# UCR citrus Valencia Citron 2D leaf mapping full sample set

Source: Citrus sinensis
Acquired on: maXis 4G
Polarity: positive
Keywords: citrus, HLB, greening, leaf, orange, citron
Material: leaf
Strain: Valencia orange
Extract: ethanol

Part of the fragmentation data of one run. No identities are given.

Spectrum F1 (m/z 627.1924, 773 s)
- [627.193,1.00]
- [190.900,0.15]
- [225.041,0.10]
- [301.054,0.08]
- [227.047,0.07]
- [291.119,0.06]
- [374.105,0.06]
- [624.152,0.06]
- [624.226,0.06]
- [373.105,0.05]

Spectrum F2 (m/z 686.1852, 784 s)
- [225.041,1.00]
- [355.070,0.69]
- [371.098,0.69]
- [299.064,0.64]
- [297.083,0.44]
- [285.008,0.41]
- [429.087,0.38]
- [686.184,0.37]
- [372.105,0.36]
- [223.067,0.36]

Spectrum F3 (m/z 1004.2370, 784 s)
- [1004.245,1.00]
- [371.102,0.35]
- [356.068,0.20]
- [225.045,0.16]
- [299.061,0.15]
- [355.071,0.15]
- [167.057,0.11]
- [299.038,0.10]
- [269.000,0.10]
- [430.080,0.09]

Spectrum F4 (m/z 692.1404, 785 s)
- [692.135,1.00]
- [225.042,0.37]
- [287.011,0.15]
- [227.041,0.13]
- [357.068,0.12]
- [299.078,0.12]
- [266.998,0.10]
- [223.066,0.09]
- [301.058,0.09]
- [359.028,0.08]

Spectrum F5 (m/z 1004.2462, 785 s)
- [1004.244,1.00]
- [371.106,0.28]
- [285.015,0.24]
- [355.066,0.23]
- [372.105,0.22]
- [361.021,0.18]
- [300.059,0.14]
- [359.010,0.13]
- [267.003,0.12]
- [357.081,0.12]

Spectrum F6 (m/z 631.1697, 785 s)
- [631.171,1.00]
- [225.039,0.22]
- [373.106,0.20]
- [371.101,0.17]
- [287.004,0.16]
- [299.073,0.16]
- [223.065,0.15]
- [301.064,0.14]
- [359.023,0.13]
- [355.070,0.11]

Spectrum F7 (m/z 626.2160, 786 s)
- [299.061,1.00]
- [371.101,0.97]
- [355.069,0.92]
- [223.064,0.74]
- [285.008,0.48]
- [225.043,0.46]
- [281.051,0.30]
- [226.042,0.27]
- [372.098,0.25]
- [356.073,0.19]

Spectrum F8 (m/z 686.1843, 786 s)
- [371.101,1.00]
- [225.045,0.76]
- [223.061,0.73]
- [299.059,0.71]
- [297.083,0.51]
- [355.070,0.51]
- [285.010,0.45]
- [359.025,0.41]
- [429.088,0.36]
- [300.058,0.35]

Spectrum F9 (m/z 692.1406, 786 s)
- [692.137,1.00]
- [301.067,0.23]
- [227.038,0.21]
- [631.172,0.18]
- [371.096,0.16]
- [376.076,0.12]
- [300.061,0.11]
- [373.104,0.11]
- [223.061,0.10]
- [333.267,0.10]

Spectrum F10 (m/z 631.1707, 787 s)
- [631.170,1.00]
- [373.098,0.17]
- [371.099,0.11]
- [357.068,0.09]
- [223.065,0.08]
- [355.070,0.08]
- [285.015,0.07]
- [447.115,0.06]
- [300.061,0.06]
- [372.100,0.06]

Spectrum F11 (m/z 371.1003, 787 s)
- [355.071,1.00]
- [285.011,0.78]
- [356.070,0.40]
- [299.059,0.28]
- [283.031,0.26]
- [91.058,0.19]
- [357.072,0.17]
- [221.913,0.15]
- [286.016,0.14]
- [369.434,0.14]

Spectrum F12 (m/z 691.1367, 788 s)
- [691.135,1.00]
- [357.065,0.15]
- [373.102,0.14]
- [299.064,0.13]
- [223.067,0.13]
- [355.070,0.11]
- [298.082,0.10]
- [301.053,0.09]
- [225.058,0.09]
- [300.064,0.07]

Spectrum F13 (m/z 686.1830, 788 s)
- [299.063,1.00]
- [225.043,0.95]
- [355.070,0.93]
- [371.101,0.76]
- [223.062,0.56]
- [285.014,0.52]
- [297.084,0.45]
- [429.084,0.33]
- [372.100,0.32]
- [266.998,0.26]

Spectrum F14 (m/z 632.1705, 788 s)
- [632.170,1.00]
- [184.864,0.42]
- [410.727,0.40]
- [361.020,0.36]
- [370.203,0.35]
- [184.053,0.31]
- [194.918,0.31]
- [298.076,0.31]
- [255.060,0.29]
- [507.381,0.29]

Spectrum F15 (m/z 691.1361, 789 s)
- [691.136,1.00]
- [357.068,0.15]
- [356.067,0.13]
- [223.064,0.11]
- [225.045,0.11]
- [372.103,0.11]
- [373.096,0.10]
- [358.068,0.08]
- [374.111,0.08]
- [226.043,0.07]

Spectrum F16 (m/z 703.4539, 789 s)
- [703.452,1.00]
- [618.122,0.09]
- [302.969,0.08]
- [317.204,0.06]
- [115.054,0.05]
- [225.049,0.05]
- [82.948,0.05]
- [701.166,0.05]
- [425.052,0.05]
- [329.111,0.05]

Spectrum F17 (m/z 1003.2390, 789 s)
- [299.061,1.00]
- [371.107,0.88]
- [356.072,0.83]
- [359.019,0.71]
- [445.123,0.64]
- [266.997,0.59]
- [225.042,0.53]
- [372.105,0.53]
- [287.026,0.52]
- [355.063,0.52]

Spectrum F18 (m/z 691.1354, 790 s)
- [691.138,1.00]
- [285.009,0.19]
- [225.039,0.18]
- [357.083,0.16]
- [371.106,0.16]
- [300.067,0.15]
- [190.903,0.14]
- [283.054,0.13]
- [299.070,0.11]
- [267.017,0.11]

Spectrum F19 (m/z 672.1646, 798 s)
- [672.170,1.00]
- [266.998,0.34]
- [223.063,0.32]
- [670.221,0.26]
- [300.066,0.24]
- [228.046,0.22]
- [337.894,0.22]
- [201.075,0.19]
- [199.089,0.18]
- [539.318,0.18]

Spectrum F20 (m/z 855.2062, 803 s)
- [855.206,1.00]
- [371.102,0.16]
- [372.103,0.14]
- [355.070,0.13]
- [373.097,0.12]
- [356.071,0.11]
- [299.063,0.09]
- [446.122,0.09]
- [285.011,0.09]
- [223.062,0.09]

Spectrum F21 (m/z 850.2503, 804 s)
- [299.061,1.00]
- [355.073,0.96]
- [371.104,0.80]
- [285.010,0.73]
- [225.041,0.46]
- [359.030,0.44]
- [356.076,0.40]
- [445.120,0.37]
- [266.994,0.31]
- [372.103,0.30]

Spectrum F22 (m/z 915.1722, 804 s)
- [915.173,1.00]
- [654.130,0.16]
- [239.097,0.14]
- [371.102,0.14]
- [346.977,0.12]
- [225.039,0.11]
- [215.995,0.11]
- [402.954,0.10]
- [581.097,0.10]
- [638.086,0.10]

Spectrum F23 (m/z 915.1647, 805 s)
- [915.168,1.00]
- [416.036,0.13]
- [677.968,0.13]
- [357.074,0.09]
- [371.099,0.09]
- [299.066,0.09]
- [372.116,0.09]
- [655.125,0.09]
- [247.931,0.08]
- [447.149,0.08]

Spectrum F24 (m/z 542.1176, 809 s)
- [542.122,1.00]
- [302.058,0.11]
- [360.021,0.08]
- [506.112,0.05]
- [370.982,0.05]
- [211.032,0.05]
- [152.006,0.05]
- [283.033,0.05]
- [325.187,0.05]
- [418.030,0.05]

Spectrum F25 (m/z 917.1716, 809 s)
- [915.172,1.00]
- [917.180,0.67]
- [313.216,0.22]
- [789.984,0.21]
- [677.979,0.18]
- [339.936,0.15]
- [321.927,0.15]
- [248.911,0.13]
- [239.105,0.11]
- [244.949,0.11]

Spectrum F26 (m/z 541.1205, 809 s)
- [541.121,1.00]
- [301.058,0.07]
- [505.105,0.05]
- [300.061,0.03]
- [299.062,0.03]
- [521.137,0.02]
- [506.106,0.02]
- [538.161,0.02]
- [417.035,0.01]
- [149.039,0.01]

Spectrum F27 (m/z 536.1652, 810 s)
- [299.063,1.00]
- [167.055,0.32]
- [300.061,0.30]
- [503.112,0.25]
- [504.110,0.24]
- [149.044,0.22]
- [281.051,0.19]
- [505.107,0.17]
- [536.164,0.16]
- [359.027,0.16]

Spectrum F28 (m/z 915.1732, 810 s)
- [915.169,1.00]
- [246.920,0.26]
- [247.931,0.24]
- [371.104,0.22]
- [655.129,0.21]
- [299.058,0.20]
- [115.076,0.17]
- [565.954,0.17]
- [579.103,0.17]
- [299.921,0.16]

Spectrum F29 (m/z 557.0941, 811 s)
- [557.094,1.00]
- [511.398,0.09]
- [318.084,0.08]
- [173.980,0.08]
- [336.884,0.06]
- [101.055,0.06]
- [121.060,0.06]
- [299.057,0.06]
- [411.021,0.05]
- [123.036,0.05]

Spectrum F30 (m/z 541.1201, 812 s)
- [541.120,1.00]
- [299.059,0.03]
- [505.102,0.03]
- [301.058,0.03]
- [300.059,0.02]
- [538.162,0.02]
- [521.139,0.01]
- [506.100,0.01]
- [507.101,0.01]
- [417.036,0.01]
